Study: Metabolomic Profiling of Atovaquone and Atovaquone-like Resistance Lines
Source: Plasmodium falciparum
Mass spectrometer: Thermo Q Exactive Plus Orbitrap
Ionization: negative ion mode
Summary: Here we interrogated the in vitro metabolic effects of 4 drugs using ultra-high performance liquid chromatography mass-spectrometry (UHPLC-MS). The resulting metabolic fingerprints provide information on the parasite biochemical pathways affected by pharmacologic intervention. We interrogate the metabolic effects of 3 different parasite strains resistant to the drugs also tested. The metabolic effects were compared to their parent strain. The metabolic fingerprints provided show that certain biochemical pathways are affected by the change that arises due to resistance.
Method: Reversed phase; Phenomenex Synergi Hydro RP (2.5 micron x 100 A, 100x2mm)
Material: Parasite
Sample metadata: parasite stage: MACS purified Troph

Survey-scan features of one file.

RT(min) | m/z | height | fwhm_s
19.10 | 313.250 | 2.4e5 | 6
19.10 | 418.316 | 2.1e5 | 8
19.10 | 394.294 | 1.8e5 | 8
19.10 | 596.538 | 1.7e5 | 5
19.10 | 373.312 | 1.6e5 | 6
19.10 | 459.270 | 1.5e5 | 6
19.10 | 642.449 | 1.4e5 | 5
19.10 | 374.274 | 1.1e5 | 10
19.10 | 337.287 | 1.1e5 | 8
19.10 | 392.206 | 1.0e5 | 7
19.10 | 417.319 | 9.3e4 | 6
19.11 | 659.476 | 9.4e4 | 5
19.11 | 661.564 | 9.2e4 | 5
19.12 | 702.518 | 4.2e5 | 5
19.12 | 697.539 | 3.7e5 | 5
19.13 | 428.313 | 6.4e5 | 8
19.13 | 575.418 | 4.9e5 | 7
19.13 | 480.217 | 1.8e5 | 8
19.13 | 411.262 | 1.8e5 | 7
19.13 | 386.240 | 1.2e5 | 6
19.13 | 508.375 | 1.0e5 | 11
19.13 | 484.412 | 9.5e4 | 7
19.14 | 373.271 | 4.3e5 | 12
19.14 | 313.214 | 2.9e5 | 8
19.14 | 412.271 | 2.6e5 | 7
19.14 | 448.326 | 1.8e5 | 8
19.14 | 413.339 | 1.3e5 | 9
19.15 | 625.434 | 1.1e5 | 5
19.15 | 636.460 | 9.7e4 | 7
19.15 | 595.506 | 9.2e4 | 9
19.16 | 320.181 | 9.4e4 | 9
19.17 | 269.187 | 4.1e5 | 6
19.17 | 303.229 | 2.2e5 | 6
19.17 | 726.496 | 2.0e5 | 5
19.17 | 368.292 | 1.7e5 | 8
19.17 | 690.366 | 1.3e5 | 5
19.17 | 329.209 | 1.1e5 | 8
19.18 | 509.360 | 3.4e5 | 8
19.18 | 459.203 | 3.0e5 | 6
19.18 | 318.184 | 2.6e5 | 9
19.18 | 656.381 | 1.5e5 | 5
19.18 | 457.187 | 1.4e5 | 6
19.18 | 496.339 | 1.4e5 | 6
19.18 | 362.255 | 1.2e5 | 6
19.19 | 640.350 | 2.6e5 | 6
19.19 | 449.174 | 1.6e5 | 6
19.20 | 316.249 | 4.5e5 | 6
19.20 | 501.250 | 3.7e5 | 6
19.20 | 325.214 | 1.8e5 | 7
19.20 | 256.228 | 1.3e5 | 6
19.20 | 302.234 | 9.9e4 | 8
19.21 | 493.365 | 3.8e5 | 5
19.21 | 395.328 | 3.0e5 | 6
19.21 | 302.189 | 2.9e5 | 5
19.21 | 389.258 | 2.2e5 | 6
19.21 | 356.245 | 2.0e5 | 44
19.21 | 354.265 | 1.9e5 | 6
19.21 | 322.203 | 1.2e5 | 32
19.21 | 580.433 | 1.1e5 | 7
19.21 | 304.186 | 9.6e4 | 5
19.21 | 494.970 | 3.8e5 | 5
19.21 | 307.203 | 1.2e5 | 7
19.22 | 483.380 | 2.2e5 | 5
19.23 | 449.150 | 5.5e5 | 5
19.23 | 360.240 | 5.3e5 | 8
19.23 | 325.250 | 3.9e5 | 6
19.23 | 322.185 | 2.9e5 | 4
19.23 | 630.365 | 2.1e5 | 4
19.23 | 298.164 | 1.5e5 | 4
19.23 | 379.260 | 1.5e5 | 7
19.23 | 321.189 | 1.3e5 | 5
19.23 | 499.376 | 1.2e5 | 6
19.23 | 527.370 | 1.1e5 | 9
19.23 | 301.206 | 1.1e5 | 4
19.24 | 380.244 | 5.5e5 | 6
19.24 | 480.344 | 2.2e5 | 10
19.24 | 367.304 | 1.3e5 | 9
19.25 | 637.454 | 9.4e4 | 5
19.26 | 716.534 | 3.3e5 | 6
19.26 | 634.481 | 3.2e5 | 6
19.26 | 593.527 | 2.2e5 | 7
19.26 | 781.465 | 2.0e5 | 5
19.27 | 650.476 | 5.7e5 | 6
19.27 | 668.486 | 4.5e5 | 5
19.27 | 740.511 | 3.4e5 | 4
19.27 | 721.549 | 1.8e5 | 6
19.27 | 576.402 | 1.3e5 | 7
19.27 | 543.474 | 1.2e5 | 5
19.27 | 592.543 | 1.1e5 | 5
19.28 | 366.302 | 7.3e5 | 7
19.28 | 467.186 | 4.2e5 | 6
19.28 | 449.264 | 3.1e5 | 7
19.28 | 757.511 | 2.2e5 | 4
19.28 | 723.565 | 1.7e5 | 6
19.28 | 694.575 | 1.2e5 | 5
19.28 | 471.292 | 1.2e5 | 6
19.28 | 648.460 | 1.2e5 | 6
19.28 | 719.534 | 1.2e5 | 6
19.28 | 594.413 | 1.2e5 | 9
19.28 | 431.273 | 1.1e5 | 6
19.28 | 429.278 | 1.1e5 | 5
19.28 | 753.257 | 9.1e4 | 6
19.29 | 387.328 | 6.6e5 | 6
19.29 | 667.502 | 3.8e5 | 7
19.29 | 357.276 | 3.6e5 | 8
19.29 | 320.224 | 3.0e5 | 7
19.29 | 675.603 | 2.1e5 | 5
19.29 | 609.522 | 2.1e5 | 7
19.29 | 716.557 | 2.0e5 | 5
19.29 | 386.328 | 1.9e5 | 6
19.29 | 422.295 | 1.9e5 | 7
19.29 | 338.234 | 1.8e5 | 13
19.29 | 730.502 | 1.7e5 | 5
19.29 | 666.471 | 1.6e5 | 7
19.29 | 663.470 | 1.5e5 | 7
19.29 | 663.507 | 1.4e5 | 5
19.29 | 665.523 | 1.4e5 | 5
19.29 | 611.538 | 1.3e5 | 6
19.29 | 430.256 | 1.3e5 | 7
19.29 | 680.596 | 9.7e4 | 6
19.30 | 652.492 | 2.9e5 | 5
19.30 | 260.187 | 2.5e5 | 6
19.30 | 362.284 | 9.9e4 | 6
19.30 | 553.459 | 9.7e4 | 7
19.30 | 485.432 | 9.6e4 | 7
19.30 | 555.475 | 9.3e4 | 7
19.31 | 408.310 | 4.9e5 | 7
19.31 | 554.490 | 1.0e5 | 5
19.31 | 624.460 | 9.6e4 | 6
19.32 | 415.318 | 3.0e5 | 17
19.32 | 662.585 | 2.6e5 | 5
19.32 | 362.235 | 1.4e5 | 7
19.32 | 470.397 | 9.8e4 | 14
19.33 | 324.219 | 4.3e5 | 9
19.33 | 703.539 | 3.2e5 | 5
19.33 | 358.224 | 1.9e5 | 83
19.33 | 717.518 | 1.3e5 | 5
19.34 | 435.287 | 4.2e5 | 7
19.34 | 263.213 | 1.9e5 | 7
19.34 | 951.257 | 1.8e5 | 8
19.34 | 372.250 | 9.6e4 | 17
19.35 | 335.271 | 7.0e5 | 7
19.35 | 453.370 | 2.1e5 | 10
19.35 | 371.247 | 2.0e5 | 9
19.35 | 323.234 | 1.9e5 | 8
19.35 | 304.192 | 1.6e5 | 6
19.35 | 636.460 | 1.5e5 | 6
19.35 | 383.292 | 1.2e5 | 17
19.35 | 301.250 | 1.1e5 | 7
19.36 | 636.533 | 4.3e5 | 6
19.36 | 566.418 | 1.4e5 | 6
19.36 | 595.506 | 1.4e5 | 5
19.37 | 604.470 | 1.8e5 | 5
19.37 | 608.428 | 1.0e5 | 9
19.38 | 355.224 | 2.6e5 | 8
19.38 | 280.179 | 2.3e5 | 6
19.38 | 537.391 | 2.1e5 | 5
19.38 | 551.407 | 1.3e5 | 8
19.38 | 568.433 | 1.3e5 | 11
19.38 | 355.297 | 9.6e4 | 21
19.38 | 535.412 | 9.2e4 | 6
19.39 | 536.371 | 7.0e5 | 6
19.39 | 374.217 | 6.1e5 | 6
19.39 | 394.260 | 5.7e5 | 6
19.39 | 350.195 | 3.0e5 | 6
19.39 | 373.220 | 2.5e5 | 6
19.39 | 286.203 | 2.5e5 | 6
19.39 | 372.214 | 2.1e5 | 6
19.39 | 469.329 | 2.0e5 | 7
19.39 | 569.418 | 1.2e5 | 6
19.39 | 644.465 | 1.1e5 | 5
19.39 | 529.138 | 1.0e5 | 6
19.39 | 341.161 | 1.0e5 | 6
19.39 | 514.284 | 9.9e4 | 5
19.40 | 609.460 | 1.4e5 | 6
19.40 | 441.170 | 1.4e5 | 7
19.40 | 413.266 | 1.2e5 | 12
19.40 | 385.179 | 1.2e5 | 5
19.40 | 618.449 | 1.1e5 | 6
19.40 | 495.344 | 1.1e5 | 8
19.41 | 449.150 | 6.2e5 | 5
19.41 | 334.239 | 6.2e5 | 6
19.41 | 385.308 | 2.3e5 | 6
19.41 | 294.208 | 1.7e5 | 17
19.41 | 409.271 | 1.6e5 | 11
19.41 | 385.227 | 1.3e5 | 8
19.41 | 347.234 | 1.1e5 | 12
19.41 | 356.317 | 9.5e4 | 22
19.41 | 526.496 | 9.4e4 | 6
19.42 | 371.255 | 4.1e5 | 9
19.42 | 311.234 | 1.8e5 | 17
19.42 | 274.203 | 1.6e5 | 9
19.42 | 336.195 | 1.3e5 | 8
19.42 | 293.187 | 1.3e5 | 7
19.42 | 393.968 | 1.2e5 | 5
19.42 | 405.259 | 1.2e5 | 12
19.42 | 747.565 | 9.0e4 | 5
19.43 | 285.126 | 4.6e5 | 5
19.44 | 316.250 | 2.7e5 | 6
19.44 | 305.208 | 1.7e5 | 6
19.44 | 592.433 | 1.0e5 | 9
19.44 | 336.218 | 9.6e4 | 55
19.46 | 435.270 | 1.3e5 | 5
19.46 | 425.266 | 1.0e5 | 9
19.46 | 388.233 | 9.8e4 | 7
19.47 | 283.211 | 3.0e5 | 9
19.47 | 323.271 | 2.0e5 | 7
19.47 | 257.176 | 1.3e5 | 6
19.48 | 544.967 | 4.5e5 | 5
19.48 | 464.302 | 3.7e5 | 5
19.48 | 384.240 | 2.0e5 | 8
19.48 | 439.318 | 1.5e5 | 17
19.48 | 382.260 | 1.4e5 | 25
19.48 | 362.282 | 1.2e5 | 6
19.48 | 251.153 | 9.9e4 | 5
19.48 | 255.160 | 9.3e4 | 12
19.49 | 330.229 | 6.3e5 | 12
19.49 | 386.255 | 1.7e5 | 21
19.49 | 457.365 | 9.7e4 | 12
19.50 | 425.339 | 3.1e5 | 10
19.50 | 290.176 | 1.7e5 | 7
19.50 | 501.250 | 1.3e5 | 6
19.51 | 252.161 | 3.0e5 | 7
19.51 | 318.229 | 1.6e5 | 15
19.51 | 459.203 | 1.0e5 | 6
19.51 | 491.347 | 9.8e4 | 8
19.52 | 270.208 | 6.7e5 | 14
19.52 | 395.244 | 2.5e5 | 6
19.52 | 510.228 | 1.5e5 | 6
19.52 | 471.362 | 1.4e5 | 6
19.52 | 593.527 | 9.7e4 | 5
19.53 | 609.522 | 1.6e5 | 5
19.53 | 597.522 | 1.2e5 | 5
19.54 | 408.310 | 3.9e5 | 7
19.54 | 515.368 | 3.8e5 | 6
19.54 | 740.512 | 3.0e5 | 5
19.54 | 653.621 | 1.8e5 | 5
19.54 | 463.337 | 1.3e5 | 6
19.55 | 432.331 | 7.3e5 | 6
19.55 | 387.328 | 4.4e5 | 6
19.55 | 431.335 | 3.7e5 | 6
19.55 | 277.145 | 3.5e5 | 6
19.55 | 514.372 | 2.1e5 | 6
19.55 | 422.295 | 1.2e5 | 6
19.55 | 271.211 | 1.1e5 | 10
19.56 | 373.271 | 2.6e5 | 13
19.56 | 313.250 | 2.4e5 | 12
19.56 | 421.271 | 2.3e5 | 10
19.56 | 439.354 | 2.2e5 | 11
19.56 | 349.227 | 2.0e5 | 6
19.56 | 350.234 | 1.9e5 | 30
19.56 | 487.301 | 1.7e5 | 5
19.56 | 543.363 | 1.2e5 | 7
19.56 | 328.250 | 9.7e4 | 9
19.56 | 403.274 | 9.0e4 | 6
19.57 | 314.234 | 1.9e5 | 8
19.59 | 362.255 | 1.0e5 | 6
19.60 | 418.967 | 2.9e5 | 5
19.60 | 838.942 | 9.9e4 | 6
19.61 | 256.192 | 3.1e5 | 6
19.61 | 412.271 | 2.1e5 | 31
19.61 | 317.200 | 1.8e5 | 5
19.61 | 951.258 | 1.8e5 | 11
19.61 | 508.376 | 1.2e5 | 6
19.61 | 470.397 | 1.0e5 | 7
19.61 | 342.265 | 9.5e4 | 8
19.63 | 279.244 | 1.8e5 | 5
19.64 | 401.258 | 1.4e5 | 6
19.65 | 512.407 | 5.1e5 | 4
19.65 | 459.345 | 2.8e5 | 6
19.65 | 511.376 | 2.5e5 | 6
19.65 | 557.490 | 1.6e5 | 5
19.65 | 529.386 | 1.6e5 | 6
19.65 | 528.402 | 1.2e5 | 5
19.65 | 471.381 | 1.1e5 | 11
19.65 | 540.402 | 1.0e5 | 12
19.65 | 480.381 | 9.2e4 | 5
19.66 | 644.381 | 5.4e5 | 5
19.66 | 291.198 | 3.7e5 | 6
19.66 | 256.228 | 2.3e5 | 8
19.66 | 586.481 | 2.2e5 | 6
19.66 | 337.250 | 2.1e5 | 11
19.66 | 584.465 | 2.0e5 | 7
19.66 | 596.465 | 1.9e5 | 6
19.66 | 514.423 | 1.7e5 | 5
19.66 | 497.396 | 1.7e5 | 7
19.66 | 530.418 | 1.4e5 | 8
19.66 | 583.434 | 1.4e5 | 9
19.66 | 544.433 | 1.4e5 | 5
19.66 | 501.391 | 1.2e5 | 7
19.66 | 598.444 | 1.1e5 | 6
19.66 | 525.391 | 1.1e5 | 7
19.67 | 487.412 | 5.4e5 | 5
19.67 | 513.391 | 4.2e5 | 7
19.67 | 326.165 | 2.1e5 | 6
19.67 | 568.433 | 1.2e5 | 6
19.67 | 572.465 | 9.2e4 | 5
19.68 | 316.249 | 7.0e5 | 7
19.68 | 515.407 | 3.3e5 | 7
19.68 | 389.303 | 3.0e5 | 7
19.68 | 334.208 | 2.0e5 | 7
19.68 | 350.217 | 1.9e5 | 8
19.68 | 349.220 | 1.2e5 | 7
19.68 | 370.216 | 1.1e5 | 6
19.68 | 424.307 | 1.1e5 | 5
19.68 | 539.407 | 9.6e4 | 6
19.69 | 529.422 | 2.0e5 | 5
19.69 | 309.255 | 9.1e4 | 7
19.70 | 358.260 | 4.6e5 | 6
19.70 | 531.402 | 1.3e5 | 7
19.70 | 369.313 | 1.2e5 | 8
19.70 | 480.417 | 9.2e4 | 9
19.71 | 616.363 | 7.3e5 | 4
19.71 | 582.449 | 2.2e5 | 8
19.71 | 535.373 | 2.0e5 | 5
19.71 | 617.454 | 1.4e5 | 5
19.71 | 427.354 | 9.5e4 | 31
19.72 | 368.245 | 2.8e5 | 24
19.72 | 421.156 | 2.7e5 | 5
19.72 | 572.501 | 1.8e5 | 6
19.72 | 499.376 | 1.8e5 | 7
19.72 | 567.439 | 1.3e5 | 8
19.72 | 652.492 | 1.1e5 | 8
19.72 | 612.331 | 1.0e5 | 5
19.73 | 668.394 | 5.3e5 | 5
19.73 | 555.438 | 4.7e5 | 5
19.73 | 387.236 | 3.9e5 | 6
19.73 | 308.200 | 2.9e5 | 6
19.73 | 638.512 | 1.5e5 | 6
19.73 | 634.481 | 1.4e5 | 6
19.73 | 636.497 | 1.4e5 | 7
19.74 | 360.240 | 4.7e5 | 6
19.74 | 396.276 | 3.0e5 | 9
19.74 | 252.197 | 2.3e5 | 11
19.74 | 321.219 | 2.0e5 | 6
19.74 | 387.287 | 1.3e5 | 16
19.75 | 359.256 | 6.2e5 | 8
19.75 | 594.964 | 5.7e5 | 5
19.75 | 411.287 | 4.7e5 | 11
19.75 | 352.250 | 3.4e5 | 15
19.75 | 355.261 | 3.2e5 | 10
19.75 | 364.211 | 2.7e5 | 6
19.75 | 279.208 | 2.6e5 | 8
19.75 | 469.438 | 2.4e5 | 21
19.75 | 397.271 | 2.0e5 | 34
19.75 | 320.223 | 1.8e5 | 9
19.75 | 257.166 | 1.5e5 | 6
19.75 | 359.185 | 1.2e5 | 5
19.75 | 635.465 | 9.1e4 | 5
19.75 | 650.476 | 9.1e4 | 8
19.75 | 403.274 | 9.1e4 | 9
19.76 | 437.303 | 2.0e5 | 27
19.76 | 439.282 | 9.9e4 | 10
19.78 | 888.938 | 2.2e5 | 6
19.78 | 421.971 | 1.4e5 | 5
19.79 | 443.965 | 6.9e5 | 6
19.79 | 308.224 | 3.2e5 | 12
19.79 | 427.318 | 2.9e5 | 10
19.79 | 399.287 | 2.7e5 | 15
19.79 | 283.239 | 2.6e5 | 7
19.79 | 444.467 | 1.4e5 | 5
19.79 | 606.449 | 9.6e4 | 6
19.81 | 430.365 | 5.2e5 | 7
19.81 | 291.160 | 1.6e5 | 10
19.81 | 457.402 | 1.5e5 | 17
19.81 | 356.281 | 1.4e5 | 8
19.81 | 286.203 | 1.3e5 | 9
19.81 | 370.344 | 1.1e5 | 7
19.81 | 359.211 | 9.3e4 | 7
19.82 | 323.234 | 4.9e5 | 6
19.82 | 383.256 | 4.5e5 | 7
19.82 | 546.428 | 3.3e5 | 5
19.82 | 332.245 | 2.6e5 | 8
19.82 | 556.307 | 1.7e5 | 6
19.82 | 460.332 | 1.0e5 | 7
19.83 | 484.376 | 3.6e5 | 6
19.83 | 441.297 | 2.3e5 | 8
19.83 | 494.397 | 1.5e5 | 6
19.84 | 394.308 | 5.7e5 | 9
19.84 | 527.433 | 5.4e5 | 4
19.84 | 334.287 | 1.6e5 | 9
19.85 | 490.365 | 3.6e5 | 6
19.85 | 299.190 | 3.3e5 | 6
19.86 | 297.219 | 3.3e5 | 8
19.86 | 340.250 | 1.3e5 | 20
19.87 | 635.549 | 4.9e5 | 5
19.87 | 264.164 | 4.5e5 | 5
19.87 | 673.528 | 1.1e5 | 4
19.87 | 474.370 | 9.8e4 | 6
19.88 | 477.353 | 5.1e5 | 8
19.88 | 318.905 | 4.6e5 | 6
19.88 | 476.357 | 2.7e5 | 8
19.88 | 441.370 | 2.1e5 | 7
19.88 | 564.820 | 1.6e5 | 6
19.88 | 801.210 | 1.3e5 | 5
19.88 | 476.877 | 1.1e5 | 6
19.88 | 658.024 | 1.1e5 | 6
19.88 | 516.926 | 1.0e5 | 6
19.88 | 254.249 | 1.0e5 | 6
19.89 | 265.229 | 6.1e5 | 6
